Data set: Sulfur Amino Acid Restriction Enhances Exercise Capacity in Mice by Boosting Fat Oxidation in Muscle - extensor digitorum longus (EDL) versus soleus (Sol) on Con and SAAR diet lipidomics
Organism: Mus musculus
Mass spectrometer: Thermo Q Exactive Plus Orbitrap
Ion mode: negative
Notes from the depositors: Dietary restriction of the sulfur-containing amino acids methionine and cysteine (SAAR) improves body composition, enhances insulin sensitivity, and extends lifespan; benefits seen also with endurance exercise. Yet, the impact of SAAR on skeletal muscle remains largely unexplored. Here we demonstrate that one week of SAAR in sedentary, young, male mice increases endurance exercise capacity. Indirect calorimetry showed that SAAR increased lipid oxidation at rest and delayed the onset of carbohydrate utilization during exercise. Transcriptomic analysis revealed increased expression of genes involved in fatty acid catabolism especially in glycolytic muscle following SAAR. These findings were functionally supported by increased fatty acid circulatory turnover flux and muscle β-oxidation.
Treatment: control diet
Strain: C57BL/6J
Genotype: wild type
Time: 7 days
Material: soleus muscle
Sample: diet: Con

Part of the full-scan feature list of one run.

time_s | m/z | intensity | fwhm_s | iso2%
725 | 709.598 | 1.4e5 | 7 | -
726 | 221.852 | 6.1e5 | 14 | -
726 | 313.217 | 5.9e5 | 13 | -
726 | 301.217 | 4.0e5 | 14 | -
726 | 565.519 | 3.7e5 | 10 | -
726 | 395.244 | 3.6e5 | 10 | -
726 | 242.176 | 3.4e5 | 8 | -
726 | 221.155 | 3.2e5 | 36 | -
726 | 465.307 | 3.2e5 | 22 | -
726 | 428.136 | 2.8e5 | 11 | -
726 | 285.206 | 1.7e5 | 29 | -
726 | 259.118 | 1.3e5 | 17 | -
726 | 231.087 | 1.1e5 | 12 | -
728 | 442.111 | 1.0e6 | 14 | -
728 | 822.529 | 9.5e5 | 15 | -
728 | 345.280 | 7.1e5 | 14 | -
728 | 450.095 | 5.5e5 | 14 | -
728 | 379.252 | 5.3e5 | 15 | -
728 | 978.776 | 4.5e5 | 12 | -
728 | 477.431 | 4.5e5 | 7 | -
728 | 294.179 | 3.4e5 | 12 | -
728 | 525.249 | 2.9e5 | 122 | -
728 | 463.345 | 2.5e5 | 18 | -
728 | 965.758 | 2.2e5 | 6 | -
728 | 462.148 | 2.1e5 | 4 | -
728 | 719.617 | 1.1e5 | 6 | -
729 | 341.222 | 5.6e5 | 10 | -
729 | 490.147 | 5.3e5 | 15 | -
729 | 282.807 | 3.2e5 | 6 | -
729 | 423.224 | 2.8e5 | 17 | -
729 | 509.494 | 2.5e5 | 13 | -
729 | 504.117 | 2.1e5 | 15 | -
729 | 563.504 | 2.0e5 | 19 | -
729 | 506.113 | 1.6e5 | 4 | -
731 | 539.504 | 1.5e5 | 7 | -
731 | 621.547 | 1.3e5 | 15 | -
732 | 671.586 | 7.2e5 | 11 | 32
732 | 273.135 | 5.6e5 | 10 | -
732 | 919.880 | 3.8e5 | 6 | -
732 | 733.549 | 3.7e5 | 10 | -
732 | 423.384 | 2.1e5 | 19 | -
732 | 560.447 | 1.1e5 | 7 | -
732 | 778.671 | 1.1e5 | 6 | -
733 | 698.606 | 8.4e5 | 11 | 14
733 | 823.532 | 4.7e5 | 14 | -
733 | 924.596 | 3.4e5 | 8 | 22
733 | 451.343 | 3.3e5 | 10 | -
733 | 734.310 | 3.3e5 | 10 | -
733 | 806.497 | 2.4e5 | 8 | -
733 | 859.534 | 2.3e5 | 15 | -
733 | 758.534 | 1.8e5 | 10 | -
733 | 615.442 | 1.7e5 | 8 | -
733 | 816.519 | 1.6e5 | 8 | -
733 | 582.417 | 1.5e5 | 7 | -
733 | 907.533 | 1.4e5 | 8 | -
733 | 299.259 | 1.0e5 | 56 | -
735 | 883.534 | 9.5e5 | 10 | -
735 | 494.400 | 5.7e5 | 10 | -
735 | 201.802 | 3.0e5 | 51 | -
735 | 763.563 | 3.0e5 | 6 | -
735 | 806.533 | 2.9e5 | 13 | -
735 | 221.843 | 2.8e5 | 41 | -
735 | 795.593 | 2.6e5 | 15 | 28
735 | 655.421 | 2.0e5 | 13 | -
735 | 621.372 | 1.3e5 | 10 | -
735 | 478.253 | 9.4e4 | 63 | -
736 | 666.472 | 7.6e5 | 8 | -
736 | 939.849 | 3.1e5 | 8 | -
736 | 295.264 | 3.0e5 | 10 | -
736 | 987.620 | 1.5e5 | 7 | -
736 | 393.299 | 1.3e5 | 10 | -
736 | 750.306 | 1.2e5 | 11 | -
736 | 391.283 | 1.2e5 | 10 | -
736 | 681.495 | 1.1e5 | 11 | -
738 | 815.561 | 7.6e5 | 13 | 19
738 | 219.845 | 4.5e5 | 42 | -
738 | 597.564 | 3.2e5 | 10 | -
738 | 798.531 | 1.6e5 | 8 | -
738 | 793.503 | 1.6e5 | 11 | -
738 | 596.568 | 1.0e5 | 10 | -
739 | 257.819 | 8.5e5 | 42 | -
739 | 951.524 | 2.5e5 | 10 | 42
739 | 701.584 | 1.6e5 | 14 | -
739 | 283.119 | 1.2e5 | 7 | -
739 | 679.981 | 1.1e5 | 58 | -
740 | 255.822 | 8.6e5 | 44 | -
740 | 537.489 | 8.3e5 | 10 | -
740 | 372.317 | 5.3e5 | 11 | -
740 | 732.294 | 5.0e5 | 8 | -
740 | 790.503 | 3.2e5 | 13 | 17
740 | 259.816 | 3.0e5 | 41 | -
740 | 413.217 | 2.9e5 | 11 | -
740 | 454.265 | 2.1e5 | 8 | -
740 | 263.950 | 1.9e5 | 18 | -
740 | 349.268 | 1.5e5 | 8 | -
740 | 436.206 | 1.4e5 | 63 | -
740 | 600.485 | 1.3e5 | 8 | -
740 | 496.312 | 1.3e5 | 8 | -
740 | 552.111 | 1.3e5 | 11 | 101
740 | 215.093 | 1.2e5 | 30 | -
740 | 359.296 | 1.2e5 | 14 | -
740 | 265.947 | 9.6e4 | 8 | -
742 | 804.519 | 5.2e5 | 15 | -
742 | 427.246 | 2.0e5 | 8 | -
742 | 369.210 | 1.5e5 | 8 | -
742 | 784.514 | 1.2e5 | 21 | -
742 | 429.242 | 1.1e5 | 7 | -
742 | 904.571 | 9.5e4 | 11 | -
743 | 570.474 | 3.8e5 | 8 | -
743 | 543.455 | 2.6e5 | 10 | 27
743 | 479.447 | 1.6e5 | 13 | -
743 | 809.518 | 1.5e5 | 14 | -
743 | 639.262 | 9.8e4 | 13 | -
745 | 773.534 | 4.0e5 | 11 | 13
745 | 786.530 | 4.0e5 | 18 | 19
745 | 577.520 | 3.6e5 | 15 | -
745 | 505.463 | 1.7e5 | 24 | -
745 | 640.516 | 1.3e5 | 17 | -
745 | 668.320 | 1.2e5 | 8 | -
746 | 484.306 | 3.9e5 | 8 | -
746 | 383.317 | 3.2e5 | 13 | -
746 | 810.528 | 2.8e5 | 11 | -
746 | 778.594 | 1.0e5 | 30 | -
746 | 842.534 | 9.3e4 | 10 | -
747 | 446.364 | 5.2e5 | 10 | -
747 | 832.514 | 4.0e5 | 17 | -
747 | 422.320 | 1.9e5 | 8 | 46
747 | 808.512 | 1.1e5 | 42 | -
749 | 806.541 | 4.8e5 | 11 | 18
749 | 896.567 | 3.4e5 | 10 | 16
749 | 707.512 | 1.5e5 | 16 | -
749 | 882.529 | 1.3e5 | 14 | -
749 | 464.294 | 1.1e5 | 8 | -
749 | 523.510 | 1.1e5 | 11 | -
749 | 670.615 | 9.7e4 | 8 | -
750 | 771.519 | 3.3e5 | 16 | -
750 | 417.301 | 2.4e5 | 10 | -
750 | 820.515 | 2.0e5 | 14 | -
750 | 655.422 | 1.9e5 | 10 | -
750 | 605.377 | 1.9e5 | 10 | -
750 | 885.545 | 1.5e5 | 13 | -
752 | 816.519 | 2.5e5 | 13 | 26
752 | 930.586 | 1.5e5 | 11 | -
752 | 709.433 | 1.3e5 | 8 | -
752 | 997.582 | 1.2e5 | 8 | 45
752 | 283.413 | 1.2e5 | 7 | -
752 | 831.539 | 9.9e4 | 8 | -
753 | 835.535 | 5.2e5 | 17 | -
753 | 880.572 | 9.9e4 | 21 | -
754 | 940.548 | 1.4e5 | 13 | 60
754 | 575.235 | 1.1e5 | 8 | -
756 | 721.503 | 3.9e5 | 11 | -
756 | 721.647 | 3.2e5 | 13 | -
756 | 365.342 | 3.1e5 | 11 | -
756 | 724.622 | 2.9e5 | 14 | -
756 | 551.504 | 1.9e5 | 11 | -
756 | 697.603 | 1.8e5 | 16 | -
756 | 844.534 | 1.2e5 | 13 | 105
756 | 364.322 | 1.1e5 | 10 | -
757 | 860.545 | 8.9e5 | 11 | -
757 | 434.309 | 5.6e5 | 10 | -
757 | 411.348 | 2.4e5 | 13 | -
757 | 780.593 | 1.9e5 | 18 | -
757 | 794.496 | 9.4e4 | 8 | -
759 | 951.576 | 5.2e5 | 10 | 45
759 | 734.311 | 4.7e5 | 10 | -
759 | 379.283 | 3.6e5 | 8 | -
759 | 335.296 | 1.4e5 | 11 | -
759 | 635.563 | 1.3e5 | 28 | -
759 | 829.571 | 1.3e5 | 13 | -
759 | 800.523 | 9.9e4 | 8 | -
760 | 521.494 | 4.6e5 | 11 | -
760 | 978.595 | 2.7e5 | 10 | 27
760 | 975.620 | 2.6e5 | 10 | 22
760 | 750.305 | 2.1e5 | 10 | -
760 | 537.416 | 1.5e5 | 10 | -
760 | 375.291 | 1.2e5 | 10 | -
760 | 675.268 | 1.1e5 | 8 | -
762 | 397.332 | 6.5e5 | 11 | -
762 | 821.608 | 9.8e4 | 32 | -
763 | 717.572 | 8.4e5 | 14 | -
763 | 841.577 | 3.6e5 | 15 | -
763 | 665.573 | 1.7e5 | 20 | -
764 | 504.348 | 4.5e5 | 10 | -
764 | 888.576 | 1.1e5 | 8 | -
764 | 808.561 | 1.1e5 | 8 | -
764 | 608.571 | 9.9e4 | 10 | -
766 | 549.416 | 3.0e5 | 13 | -
766 | 760.516 | 2.7e5 | 14 | -
766 | 774.507 | 2.6e5 | 8 | 26
766 | 732.590 | 2.1e5 | 13 | -
766 | 637.578 | 1.9e5 | 31 | -
766 | 968.224 | 1.9e5 | 8 | 66
767 | 829.521 | 4.3e5 | 10 | -
767 | 223.028 | 3.5e5 | 13 | -
767 | 924.597 | 2.0e5 | 11 | -
767 | 418.296 | 1.7e5 | 8 | -
767 | 313.079 | 1.6e5 | 10 | -
767 | 239.060 | 1.3e5 | 13 | -
767 | 805.478 | 1.1e5 | 8 | -
767 | 612.412 | 9.9e4 | 8 | -
769 | 705.571 | 1.3e5 | 11 | -
770 | 644.242 | 1.6e5 | 11 | -
770 | 254.249 | 1.5e5 | 8 | -
770 | 683.511 | 1.4e5 | 15 | -
770 | 354.346 | 1.2e5 | 43 | -
771 | 732.295 | 1.7e5 | 10 | -
771 | 323.296 | 1.6e5 | 13 | -
771 | 991.552 | 1.5e5 | 10 | -
771 | 943.553 | 1.2e5 | 10 | -
771 | 908.601 | 1.1e5 | 14 | -
771 | 792.585 | 9.9e4 | 8 | -
771 | 283.415 | 9.8e4 | 27 | -
771 | 660.461 | 9.5e4 | 8 | -
773 | 862.594 | 1.2e5 | 32 | -
773 | 471.441 | 1.2e5 | 24 | -
773 | 966.762 | 1.1e5 | 24 | -
773 | 207.139 | 1.0e5 | 63 | -
774 | 839.619 | 9.6e5 | 29 | -
774 | 918.547 | 7.4e5 | 11 | -
774 | 812.501 | 4.4e5 | 10 | 34
774 | 967.553 | 4.3e5 | 11 | 27
774 | 765.610 | 3.6e5 | 41 | -
774 | 213.150 | 1.7e5 | 64 | -
774 | 758.477 | 1.2e5 | 13 | -
774 | 719.618 | 1.1e5 | 17 | -
774 | 634.295 | 1.0e5 | 7 | -
776 | 870.548 | 3.7e5 | 17 | -
776 | 379.358 | 2.6e5 | 11 | -
776 | 764.499 | 1.9e5 | 15 | 43
776 | 699.498 | 1.2e5 | 10 | -
776 | 824.543 | 1.2e5 | 22 | -
776 | 664.292 | 1.2e5 | 10 | -
777 | 353.343 | 4.7e5 | 60 | -
777 | 831.558 | 1.4e5 | 22 | -
777 | 794.535 | 1.3e5 | 13 | -
777 | 714.506 | 1.2e5 | 13 | -
778 | 550.334 | 3.4e5 | 10 | -
778 | 565.520 | 1.9e5 | 17 | -
778 | 658.277 | 1.8e5 | 10 | -
778 | 779.295 | 1.8e5 | 13 | -
778 | 965.760 | 1.7e5 | 25 | -
778 | 648.248 | 1.1e5 | 15 | -
778 | 686.569 | 1.0e5 | 42 | -
778 | 766.615 | 9.4e4 | 18 | -
780 | 841.626 | 2.7e5 | 55 | -
780 | 411.348 | 2.2e5 | 26 | -
780 | 652.287 | 2.0e5 | 10 | -
780 | 687.521 | 1.9e5 | 6 | -
780 | 997.764 | 1.3e5 | 20 | -
780 | 519.348 | 1.2e5 | 27 | -
780 | 675.268 | 1.0e5 | 8 | -
781 | 938.512 | 2.0e5 | 8 | -
781 | 377.086 | 1.2e5 | 53 | -
783 | 856.510 | 7.0e5 | 10 | 16
783 | 737.284 | 2.1e5 | 7 | -
783 | 651.594 | 1.3e5 | 15 | -
783 | 874.558 | 1.3e5 | 11 | -
783 | 474.286 | 1.3e5 | 24 | -
783 | 309.102 | 1.1e5 | 25 | -
783 | 892.488 | 9.7e4 | 7 | -
784 | 844.549 | 7.4e5 | 10 | -
784 | 686.477 | 7.2e5 | 13 | -
784 | 912.568 | 5.7e5 | 11 | -
784 | 430.332 | 4.7e5 | 10 | -
784 | 776.545 | 4.3e5 | 11 | -
784 | 535.509 | 3.2e5 | 15 | -
784 | 709.528 | 2.2e5 | 13 | -
784 | 710.266 | 1.2e5 | 8 | -
784 | 328.286 | 1.1e5 | 6 | -
785 | 510.395 | 3.6e5 | 8 | -
785 | 607.567 | 2.0e5 | 13 | -
785 | 467.303 | 1.1e5 | 24 | -
785 | 282.280 | 9.9e4 | 10 | -
785 | 725.427 | 9.5e4 | 7 | -
787 | 625.426 | 7.6e5 | 10 | -
787 | 461.364 | 7.0e5 | 11 | -
787 | 537.379 | 6.5e5 | 11 | -
787 | 521.384 | 6.5e5 | 10 | -
787 | 745.609 | 6.4e5 | 21 | -
787 | 777.632 | 5.2e5 | 10 | 16
787 | 813.597 | 3.7e5 | 22 | -
787 | 803.654 | 2.6e5 | 8 | -
787 | 790.633 | 2.1e5 | 43 | -
787 | 623.562 | 1.9e5 | 11 | -
787 | 739.407 | 1.8e5 | 7 | -
787 | 748.570 | 1.7e5 | 8 | -
787 | 663.635 | 1.7e5 | 10 | -
787 | 947.911 | 1.4e5 | 7 | -
787 | 663.593 | 1.3e5 | 21 | -
787 | 437.400 | 1.3e5 | 18 | -
787 | 975.816 | 1.1e5 | 8 | -
787 | 989.832 | 1.1e5 | 10 | -
787 | 902.553 | 1.0e5 | 8 | -
787 | 796.548 | 9.3e4 | 7 | -
788 | 687.542 | 1.0e6 | 8 | 18
788 | 821.533 | 6.6e5 | 8 | -
788 | 685.395 | 2.2e5 | 14 | -
788 | 732.295 | 2.1e5 | 7 | -
788 | 605.551 | 2.1e5 | 24 | -
788 | 808.489 | 2.0e5 | 7 | -
788 | 753.673 | 2.0e5 | 6 | -
788 | 752.579 | 1.3e5 | 27 | -
788 | 424.062 | 1.2e5 | 8 | -
788 | 653.572 | 1.0e5 | 7 | -
789 | 737.538 | 9.9e5 | 8 | 40
789 | 655.421 | 8.7e5 | 7 | -
789 | 932.601 | 7.7e5 | 8 | 18
789 | 944.563 | 7.5e5 | 15 | -
789 | 838.516 | 4.9e5 | 13 | 35
789 | 817.569 | 4.3e5 | 19 | -
789 | 519.478 | 3.1e5 | 11 | -
789 | 787.656 | 3.0e5 | 22 | -
789 | 787.619 | 2.7e5 | 11 | -
789 | 551.540 | 2.3e5 | 8 | -
789 | 760.925 | 2.2e5 | 7 | -
789 | 794.535 | 2.1e5 | 8 | -
789 | 918.587 | 2.1e5 | 6 | -
789 | 588.478 | 2.0e5 | 11 | -
789 | 800.545 | 1.9e5 | 19 | -
789 | 487.262 | 1.8e5 | 7 | -
789 | 449.254 | 1.6e5 | 15 | -
789 | 284.260 | 1.5e5 | 11 | -
789 | 826.538 | 1.5e5 | 8 | -
789 | 621.582 | 1.4e5 | 15 | -
789 | 815.646 | 1.3e5 | 10 | -
789 | 863.376 | 1.3e5 | 7 | -
789 | 763.268 | 1.3e5 | 25 | -
789 | 600.330 | 1.3e5 | 6 | -
789 | 395.243 | 1.3e5 | 11 | -
789 | 866.576 | 1.2e5 | 4 | -
789 | 617.551 | 1.1e5 | 10 | -
789 | 612.272 | 1.0e5 | 7 | -
789 | 357.192 | 9.4e4 | 41 | -
791 | 975.943 | 7.5e5 | 8 | 19
791 | 924.571 | 3.8e5 | 8 | -
791 | 981.767 | 3.4e5 | 15 | -
791 | 799.609 | 2.6e5 | 22 | -
791 | 771.625 | 2.2e5 | 13 | -
791 | 861.768 | 1.3e5 | 7 | -
791 | 978.798 | 9.4e4 | 17 | -
794 | 654.303 | 2.5e5 | 12 | -
794 | 451.415 | 1.7e5 | 13 | -
794 | 595.567 | 1.5e5 | 8 | -
794 | 645.580 | 1.4e5 | 6 | -
794 | 784.548 | 1.2e5 | 12 | -
794 | 993.790 | 9.9e4 | 17 | -
795 | 623.598 | 7.2e5 | 8 | -
795 | 967.879 | 5.0e5 | 13 | 29
795 | 896.563 | 4.5e5 | 17 | 27
795 | 750.305 | 3.9e5 | 10 | -
795 | 949.765 | 3.8e5 | 14 | -
795 | 684.608 | 3.7e5 | 6 | -
795 | 841.598 | 3.5e5 | 7 | -
795 | 939.849 | 3.4e5 | 18 | -
795 | 790.515 | 3.0e5 | 17 | 38
795 | 773.640 | 2.6e5 | 25 | -
795 | 991.936 | 2.0e5 | 11 | -
795 | 982.773 | 2.0e5 | 11 | -
795 | 807.631 | 2.0e5 | 14 | -
795 | 540.276 | 2.0e5 | 7 | -
795 | 818.609 | 1.8e5 | 11 | -
795 | 407.283 | 1.8e5 | 8 | -
795 | 826.632 | 1.8e5 | 15 | -
795 | 312.123 | 1.7e5 | 8 | -
795 | 808.549 | 1.6e5 | 11 | -
795 | 813.636 | 1.3e5 | 10 | -
795 | 977.795 | 1.3e5 | 19 | -
795 | 567.535 | 1.3e5 | 10 | -
795 | 817.533 | 1.2e5 | 13 | -
795 | 791.638 | 1.1e5 | 42 | -
795 | 770.534 | 1.1e5 | 38 | -
795 | 795.536 | 1.1e5 | 13 | -
795 | 449.330 | 9.9e4 | 7 | -
796 | 740.500 | 7.7e5 | 8 | 34
796 | 860.545 | 3.6e5 | 10 | -
796 | 690.507 | 3.6e5 | 8 | -
796 | 928.552 | 1.6e5 | 6 | -
796 | 763.865 | 1.6e5 | 8 | -
796 | 801.548 | 1.4e5 | 19 | -
796 | 720.193 | 1.0e5 | 11 | -
798 | 479.374 | 4.2e5 | 11 | -
798 | 683.606 | 3.8e5 | 17 | -
798 | 750.531 | 3.4e5 | 15 | -
798 | 367.322 | 2.9e5 | 8 | -
798 | 788.660 | 1.6e5 | 24 | -
799 | 579.535 | 9.7e5 | 11 | 9
799 | 493.263 | 4.1e5 | 11 | -
799 | 774.572 | 3.1e5 | 8 | -
799 | 549.416 | 3.0e5 | 11 | -
799 | 626.429 | 2.6e5 | 13 | -
799 | 742.539 | 1.5e5 | 11 | -
799 | 525.451 | 1.0e5 | 15 | -
799 | 822.503 | 1.0e5 | 7 | -
801 | 812.544 | 6.6e5 | 14 | -
801 | 519.347 | 4.2e5 | 11 | -
801 | 892.609 | 2.1e5 | 6 | -
801 | 579.336 | 1.5e5 | 7 | -
801 | 201.802 | 1.5e5 | 6 | -
801 | 659.513 | 1.2e5 | 7 | -
